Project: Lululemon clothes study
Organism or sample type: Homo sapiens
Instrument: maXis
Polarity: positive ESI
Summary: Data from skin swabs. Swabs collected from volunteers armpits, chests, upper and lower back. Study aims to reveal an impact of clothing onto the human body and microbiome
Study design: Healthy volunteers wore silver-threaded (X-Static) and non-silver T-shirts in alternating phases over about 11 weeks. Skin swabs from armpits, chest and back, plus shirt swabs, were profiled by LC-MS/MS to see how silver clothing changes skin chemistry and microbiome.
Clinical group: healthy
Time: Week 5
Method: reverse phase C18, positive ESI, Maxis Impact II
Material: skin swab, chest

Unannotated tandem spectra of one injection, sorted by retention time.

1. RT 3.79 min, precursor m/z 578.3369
89.0453=28 89.0596=33 103.0752=100 107.0703=29 123.0388=25 133.0835=50 139.0979=27 147.0971=35 173.1312=24 177.1126=35 268.1551=25 281.1411=26 292.0640=33 365.1167=26 441.1385=28 443.1108=26 560.1822=26 576.6858=28

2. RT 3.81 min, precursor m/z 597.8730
89.0592=54 103.0744=100 105.0807=20 133.0871=63 147.1006=28 177.1099=41 184.0790=20 191.1233=25 213.0189=18 221.1385=29 237.0409=17 294.0547=17 326.0489=19 332.0891=18 504.1582=22 537.2917=21 575.1846=20 595.3433=21

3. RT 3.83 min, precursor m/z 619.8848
89.0609=62 103.0741=99 104.0765=35 117.0901=45 131.0683=42 133.0858=71 144.0749=38 147.1014=49 177.1111=100 184.1142=37 219.1164=38 220.1287=34 221.1396=51 281.6888=33 285.1454=44 303.1186=33 305.1294=33 459.2763=32

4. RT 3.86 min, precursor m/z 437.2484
89.0605=83 103.0746=100 117.0864=50 133.0847=83 135.0874=31 147.1021=33 159.0969=33 177.1079=69 192.1360=30 199.1311=37 218.0976=31 255.0878=34 297.1953=30 332.1472=33 371.2303=51 425.2187=32 435.1946=49 435.2352=79

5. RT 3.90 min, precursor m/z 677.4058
103.0740=100 127.0428=56 133.0865=84 165.0652=62 175.1470=51 177.0896=54 177.1135=69 191.1219=50 218.1039=50 243.1528=49 251.1721=51 305.1717=47 342.2185=54 435.2695=47 481.1362=51 518.2932=53 592.1255=57 675.4152=69

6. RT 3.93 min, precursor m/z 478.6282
89.0588=100 102.0692=31 103.0735=75 133.0869=96 147.0997=91 177.1119=57 184.1144=28 199.1263=30 200.0868=30 210.1204=28 221.1406=37 251.1646=82 254.1443=31 261.1040=46 269.8210=29 287.1467=28 317.1605=30 372.2520=40

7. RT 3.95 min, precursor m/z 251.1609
93.0699=17 121.0653=17 144.0285=15 153.0910=19 161.0572=14 169.1238=17 173.0918=20 180.0324=16 209.1564=12 220.0873=17 223.0754=10 230.9303=22 231.0847=12 233.1481=16 233.1813=17 234.9509=20 243.1134=25 251.1595=100

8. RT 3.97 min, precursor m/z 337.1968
96.0540=5 99.9873=5 167.0717=6 174.0231=6 174.0988=5 223.0753=6 236.7619=8 257.1369=6 278.1734=7 278.2133=7 278.9811=5 291.1544=5 293.2185=6 299.2062=5 320.1968=6 335.1481=5 335.1856=9 337.1986=100

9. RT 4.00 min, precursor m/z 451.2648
187.0902=14 191.1076=17 213.1234=16 233.0412=14 261.1054=22 265.0364=16 275.0566=14 277.1612=14 295.1140=15 298.1598=15 310.0887=17 336.1954=15 364.1464=15 366.1404=17 434.2509=20 442.9257=16 449.2517=44 451.2639=100

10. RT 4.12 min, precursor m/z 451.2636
121.0367=15 155.0660=15 162.0671=14 171.1114=18 191.1600=15 217.1416=23 245.0641=15 251.1227=18 259.1239=14 263.0755=16 289.1746=17 310.1856=15 334.2045=16 383.2708=15 429.2023=16 445.1837=16 449.2589=33 451.2683=100

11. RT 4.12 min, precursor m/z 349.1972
85.0599=21 113.0603=21 143.0621=22 155.0660=21 163.0728=19 191.0334=19 191.0994=21 203.1234=20 233.1082=23 269.0851=19 292.1930=21 301.0970=19 326.0633=21 330.2372=21 341.1171=21 343.1615=21 347.1425=19 349.1964=100

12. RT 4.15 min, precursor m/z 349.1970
173.0917=24 173.1153=19 177.1395=18 181.1376=21 208.1437=16 218.0681=19 221.1254=20 249.0834=16 259.1848=14 261.1507=16 277.2160=19 294.0615=14 295.2443=15 312.9254=17 313.2355=19 323.1427=21 347.1842=28 349.1954=100

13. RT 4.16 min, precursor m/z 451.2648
181.0575=10 191.1025=10 193.0815=13 223.1263=11 249.1498=11 251.1341=10 265.1398=13 269.1312=12 279.1480=11 307.0984=10 337.8300=13 349.2028=11 431.2236=11 434.2751=10 449.2145=15 449.2511=30 449.3118=10 451.2697=100

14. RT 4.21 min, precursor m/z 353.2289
101.0597=29 117.0672=26 135.0830=23 193.1646=21 219.0696=22 220.0995=27 235.1290=26 247.0483=18 263.0954=21 265.1376=22 300.1274=26 315.1353=25 327.9366=25 335.2145=17 337.2315=30 346.6907=19 351.2120=47 353.2266=100

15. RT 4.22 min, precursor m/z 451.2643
95.0498=21 156.0997=17 163.0755=18 172.1214=17 211.1024=18 279.0949=21 321.1382=19 323.1183=18 337.0803=17 349.1683=19 391.2093=19 394.2224=19 410.7298=22 428.6801=22 433.2603=22 435.2445=17 449.2503=37 451.2657=100

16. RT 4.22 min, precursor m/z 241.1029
108.0867=75 154.8259=15 163.0730=100 163.1518=53 164.0816=53 183.0999=55 189.1228=35 196.2101=82 203.0841=88 211.0677=58 220.1024=70 223.9809=63 224.2045=58 225.1508=60 227.0733=45

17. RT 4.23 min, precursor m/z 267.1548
109.0288=13 141.9594=19 152.0680=23 158.0816=23 165.1677=21 179.1042=19 209.1079=16 214.9509=19 215.0502=15 217.0084=14 220.1026=19 221.1201=20 247.0829=13 249.1480=28 250.1224=31 251.1249=23 251.2038=19 267.1557=100

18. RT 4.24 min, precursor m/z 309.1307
95.0913=27 127.1102=25 133.0975=24 149.0564=23 153.0889=23 190.0690=26 195.1349=18 212.0614=23 229.1307=18 233.1606=22 247.0610=22 249.1030=22 251.1660=26 266.0693=22 288.1231=23 299.9068=19 307.1753=32 309.1307=100

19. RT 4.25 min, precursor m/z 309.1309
125.0906=20 139.1073=23 151.0772=24 153.0639=16 175.1126=17 186.0433=25 204.1666=20 222.0624=33 243.0981=15 245.0644=17 245.1579=18 251.1466=18 290.8978=20 291.1322=25 291.1900=17 293.1776=24 307.1191=17 309.1310=100

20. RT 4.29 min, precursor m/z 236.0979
97.1013=45 125.0964=38 126.0971=29 139.0345=39 153.0221=25 173.1259=23 189.0514=28 189.1116=25 193.0288=23 209.0498=39 209.0701=32 217.1432=34 218.1445=39 219.1346=27 226.0988=27 227.0574=100 231.0606=32 236.0981=60

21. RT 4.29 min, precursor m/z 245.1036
97.0953=25 101.0996=15 125.0950=20 149.1326=19 153.0910=15 171.0907=57 181.1190=27 183.0323=20 189.1142=28 211.1369=16 213.0830=25 222.1039=23 227.0583=52 228.0373=18 236.0972=63 236.1252=54 236.1803=20 245.1062=100

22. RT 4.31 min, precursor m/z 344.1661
113.0957=21 129.0912=21 141.0897=25 151.1188=21 153.0221=18 159.1146=22 163.0757=100 167.1465=22 174.0837=26 205.0839=18 223.2213=26 257.1245=23 266.1728=20 285.1556=23 287.1837=22 315.1456=24 316.6853=20 342.1654=25

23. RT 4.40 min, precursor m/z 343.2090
101.0576=23 105.0339=25 149.0646=19 155.0538=20 163.0754=32 179.0506=22 197.0840=25 211.1370=22 227.0747=24 249.8764=23 258.1571=24 273.0758=21 291.1901=25 311.2021=21 317.1215=22 341.1617=29 341.6732=23 343.2095=100

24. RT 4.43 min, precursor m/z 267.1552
93.0720=18 124.0350=24 141.1229=24 152.9828=25 179.1040=20 191.1053=25 209.0875=19 209.1221=20 215.1463=28 226.1798=13 242.1398=42 248.0917=39 249.0650=19 249.1436=27 250.1442=17 251.2149=27 257.0959=35 267.1569=100

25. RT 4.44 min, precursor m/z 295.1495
131.0672=22 133.0629=13 137.0574=14 149.0597=14 159.0443=15 161.1028=15 183.1051=15 183.1239=12 205.1238=17 221.0635=13 257.1564=14 261.1895=13 262.0883=18 277.2081=16 278.1373=13 286.1182=20 293.1788=14 295.1505=100

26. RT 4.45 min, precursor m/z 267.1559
92.0545=28 107.0476=19 107.0847=23 115.1209=29 121.0982=25 163.1160=27 183.0404=26 195.0622=25 204.1239=15 207.1510=20 226.0000=23 248.9391=18 249.0585=25 249.1497=11 251.1813=18 253.0786=10 257.1117=14 267.1530=100

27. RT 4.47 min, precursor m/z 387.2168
125.0615=9 133.0994=8 191.1021=8 217.0458=7 224.8903=9 303.1807=7 305.0665=8 309.1112=7 323.2220=12 325.1647=8 333.1931=7 339.1783=8 343.0175=8 353.2466=7 367.1624=7 374.2019=7 385.2407=14 387.2185=100

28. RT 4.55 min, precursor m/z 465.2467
134.0662=13 189.1115=12 193.0895=11 193.1282=14 198.0831=14 203.1461=14 213.1526=11 217.1456=12 239.0903=15 246.1471=11 251.1179=25 267.1578=12 305.1409=14 333.1060=12 389.2591=11 463.2655=16 463.3166=22 465.2476=100

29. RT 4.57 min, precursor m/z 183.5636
100.9914=44 109.1054=24 113.0617=30 113.9634=24 124.9969=35 128.9824=22 129.9772=35 130.9645=22 143.0040=28 145.0219=28 159.9671=25 161.0142=26 164.0327=24 172.0562=58 177.9753=32 179.0208=70 181.0357=24 181.0633=100

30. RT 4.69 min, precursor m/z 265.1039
147.0848=8 166.0722=11 183.1025=8 184.0766=11 193.0815=10 194.9094=6 206.1263=8 209.1192=12 224.0345=11 230.9336=6 247.1264=8 263.0662=7 265.1042=100

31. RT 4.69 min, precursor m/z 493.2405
95.0614=14 97.1012=15 148.1203=13 175.0784=15 183.1025=15 191.0695=12 207.0995=13 239.0877=13 245.1362=13 249.1113=18 288.2242=13 309.1504=13 377.2136=13 399.3673=13 455.2368=13 472.6902=13 474.3326=13 493.2423=100

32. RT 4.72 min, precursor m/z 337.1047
106.0527=16 123.1162=11 125.0974=14 140.9739=16 189.0488=14 203.0584=16 209.1508=13 224.1269=18 241.1089=11 246.1444=23 267.1518=13 303.1501=16 310.6613=19 319.1497=13 326.1933=19 335.0539=13 335.2152=26 337.1015=100

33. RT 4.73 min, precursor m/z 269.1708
133.9625=7 165.1314=9 189.0458=6 217.1956=7 218.1064=8 220.0577=7 222.1008=8 223.0635=7 223.0897=7 223.1309=100 224.1340=16 225.1294=7 251.1495=6 251.2032=7 252.1067=8 262.1139=6 267.1584=9 269.1725=98

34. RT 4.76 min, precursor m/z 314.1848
95.0835=36 149.0590=100 151.1089=37 189.0293=47 215.0641=39 224.0132=37 226.0812=43 227.0578=60 235.2353=40 243.0823=37 245.0766=44 246.1409=40 248.2418=49 279.2008=36 280.2680=59 293.1367=51 294.1844=48 314.1823=57

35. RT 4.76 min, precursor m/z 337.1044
130.0658=16 177.0150=17 199.1580=17 212.9200=16 216.0905=18 220.1670=18 242.1734=16 253.1449=15 264.0778=15 276.1610=19 293.1708=21 311.0506=27 318.9145=18 321.2406=15 327.6907=17 335.1758=29 335.2159=37 337.1051=100

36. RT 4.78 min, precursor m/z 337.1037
101.0615=18 126.0993=15 134.1123=17 136.0821=13 197.1005=21 203.0496=13 207.0677=14 210.1136=19 239.2413=13 265.1176=15 273.8559=14 274.9676=14 309.1464=14 335.0206=17 335.1806=13 335.1904=15 335.2209=18 337.1044=100

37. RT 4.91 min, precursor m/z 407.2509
101.0575=27 105.0684=23 126.0970=26 135.1174=28 171.0254=24 173.1546=24 201.1193=23 239.1119=23 311.1173=41 323.0245=26 335.1262=24 341.2384=24 388.9212=35 389.2394=25 397.1926=26 404.1365=24 405.2220=28 407.2519=100

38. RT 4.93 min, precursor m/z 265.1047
107.0806=21 111.0423=24 133.0640=16 146.0576=18 177.1238=10 189.0815=14 209.0297=20 212.9057=17 213.0452=16 229.1725=11 245.0830=21 247.0855=11 255.1261=20 261.1251=22 265.1077=100

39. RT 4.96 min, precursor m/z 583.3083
237.1198=6 263.1628=8 338.1607=6 339.1288=6 377.2053=6 395.2028=8 396.2115=8 423.1917=6 443.2321=8 447.2661=7 484.0139=6 500.2712=6 501.2561=6 531.2526=6 579.3265=8 581.3045=12 581.3362=14 583.3098=100

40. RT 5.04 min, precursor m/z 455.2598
97.0637=32 97.1010=31 135.0803=28 175.1413=30 194.1312=28 196.0700=32 207.1764=32 209.1187=32 227.1296=27 234.1369=35 239.1267=25 259.1045=37 329.8860=33 336.1548=27 379.1606=28 426.8460=32 432.7126=31 455.2616=100

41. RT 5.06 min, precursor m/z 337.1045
83.9578=10 135.1197=9 151.0966=12 194.0870=9 195.0286=10 197.1033=16 220.1404=12 222.0800=10 237.1114=16 265.1273=9 277.1746=9 297.2116=12 298.1668=9 321.6694=11 326.8549=13 331.1570=11 335.1335=11 337.1056=100

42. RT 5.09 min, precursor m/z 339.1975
88.0445=21 159.1143=27 177.0890=21 186.0918=21 189.1113=29 191.0828=25 224.1114=23 225.1083=26 238.1335=20 252.0559=20 261.0153=22 273.0719=23 310.0747=20 321.1685=21 331.6861=26 337.1044=100 337.2229=22 339.1963=72

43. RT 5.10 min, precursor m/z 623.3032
126.0992=25 171.1009=28 210.0816=26 237.1450=26 246.0657=24 254.1533=26 261.1022=25 267.1707=24 331.1568=29 356.1419=28 361.8660=28 377.1469=26 377.2320=25 384.1990=25 435.1977=30 464.4555=26 621.4196=25 623.3091=100

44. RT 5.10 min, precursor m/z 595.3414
264.1779=24 265.1385=25 292.1622=23 293.2188=26 309.0341=30 337.0866=23 361.2298=23 385.2537=23 401.1912=27 418.1844=24 448.2265=32 454.3396=34 487.7050=22 519.4711=30 525.3610=23 593.2894=31 593.3326=25 595.3440=100

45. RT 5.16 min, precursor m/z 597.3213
171.1116=17 211.0923=28 213.0365=16 253.1134=15 265.1664=15 315.0924=16 389.1927=18 409.1608=22 409.2215=28 418.2013=16 423.9017=17 451.7504=21 453.1737=18 471.9324=15 551.3513=17 557.3032=16 595.3424=36 597.3231=100

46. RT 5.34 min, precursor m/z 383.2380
105.0706=19 220.0816=19 254.1538=22 259.0890=20 269.0691=24 281.1412=19 287.2040=24 303.1639=26 305.1958=22 311.1353=22 313.1619=25 329.1456=20 354.1723=25 360.2056=32 367.2431=29 372.0791=20 373.1862=21 383.2402=100

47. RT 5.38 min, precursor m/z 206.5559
105.0324=100 105.0888=9 106.0321=6 106.0526=6 107.0443=7 123.0431=9 147.9819=4 149.0984=6 160.9891=22 161.0344=4 179.0018=22 186.0453=8 195.0471=26 196.9859=6 197.0111=26 200.9833=4 204.0532=11 205.0180=7

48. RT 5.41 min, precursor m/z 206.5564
100.9835=11 105.0093=11 105.0328=100 106.0357=30 106.9961=11 147.9821=20 160.9610=12 160.9913=23 161.0295=13 170.9735=11 179.0008=52 191.1244=8 195.0038=13 195.0504=42 197.0058=24 198.0132=10 200.9835=10 201.0230=14

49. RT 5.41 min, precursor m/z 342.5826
105.0321=100 149.0604=71 150.0600=13 153.9893=14 163.0750=13 212.9825=22 213.9910=16 220.9687=15 239.0036=25 265.0146=17 267.0231=14 281.0265=13 283.0244=17 283.2956=12 284.0276=21 285.0322=20 286.9947=12 301.0489=13

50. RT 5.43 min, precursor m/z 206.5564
105.0329=100 105.0603=12 106.0336=13 107.0352=7 111.0842=10 160.9887=14 178.9625=13 179.0014=19 180.0271=9 184.0034=11 187.0468=12 195.0477=17 196.9748=6 197.0107=18 200.9845=8 204.0640=13

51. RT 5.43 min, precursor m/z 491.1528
105.0337=23 149.0619=6 150.0644=7 160.9864=7 215.0186=6 259.1625=5 267.0508=5 268.0596=7 285.0613=8 301.0418=6 334.0974=100 335.0966=15 345.0592=7 371.0827=9 389.0936=13 475.1014=12 476.0972=5 489.2798=6

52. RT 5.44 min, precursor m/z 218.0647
77.0358=7 104.9890=7 105.0339=100 155.0710=7 159.1221=7 160.9650=14 160.9906=53 163.0981=4 176.9462=10 177.0362=7 178.9972=20 195.0528=8 197.0107=21 204.0504=12 207.0457=13 215.0217=53 216.0232=7

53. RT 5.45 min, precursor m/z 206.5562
81.0314=21 84.9535=15 105.0329=100 105.0542=21 106.0342=24 116.9723=16 152.9552=17 160.9916=16 179.0014=41 195.0520=58 197.0150=64

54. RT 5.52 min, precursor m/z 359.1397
105.0340=20 129.0666=27 139.0818=26 145.0896=31 154.9103=20 189.1134=23 190.9514=23 209.1281=21 233.1180=26 297.1027=22 299.8896=24 315.1815=22 316.1049=24 323.2296=20 341.1300=100 341.2579=22 343.1219=31 359.1429=37

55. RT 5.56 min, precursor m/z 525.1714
83.0862=7 96.0815=8 101.0697=8 157.1264=9 191.0695=9 211.0937=7 233.0752=8 267.1649=9 326.1610=8 327.2049=9 349.0938=7 365.1665=9 370.2071=11 436.6832=8 508.5059=7 518.2296=8 523.3317=12 525.1718=100

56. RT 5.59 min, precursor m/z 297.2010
120.0922=100 123.1205=82 125.1329=60 163.1160=62 181.0842=42 185.1534=47 222.8703=13 239.1183=20 241.1087=76 251.2034=36 259.1947=40 263.2211=27 279.2017=69 280.9474=56 295.1521=42

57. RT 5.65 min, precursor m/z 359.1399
95.0477=21 136.9222=17 189.0897=23 190.1263=22 190.9537=32 226.2125=21 233.0719=22 257.0670=19 265.0400=18 274.1561=19 275.1396=22 292.0163=19 313.0948=20 319.9790=21 323.1230=18 355.6992=22 357.2648=100 359.1383=25

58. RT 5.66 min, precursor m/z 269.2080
135.1243=15 141.0889=13 167.1334=13 169.9177=4 175.1018=16 195.1704=16 210.9861=16 211.0729=17 213.8567=8 241.1146=18 246.0439=17 248.1194=19 249.9376=14 251.2049=24 252.0781=19 252.2046=31 263.0657=12 269.2054=100

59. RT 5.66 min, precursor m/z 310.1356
107.0846=43 121.0608=42 151.0746=33 152.0995=49 159.0792=41 218.8686=46 225.0516=36 235.1925=41 236.8416=30 263.1465=32 275.2057=41 277.2210=32 291.2531=43 293.2136=99 294.2253=54 308.1072=49 308.1946=45 310.1353=100

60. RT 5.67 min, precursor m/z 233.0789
80.0216=5 116.9915=19 191.0939=21 209.0612=27 209.9518=21 216.0582=22 233.0772=100
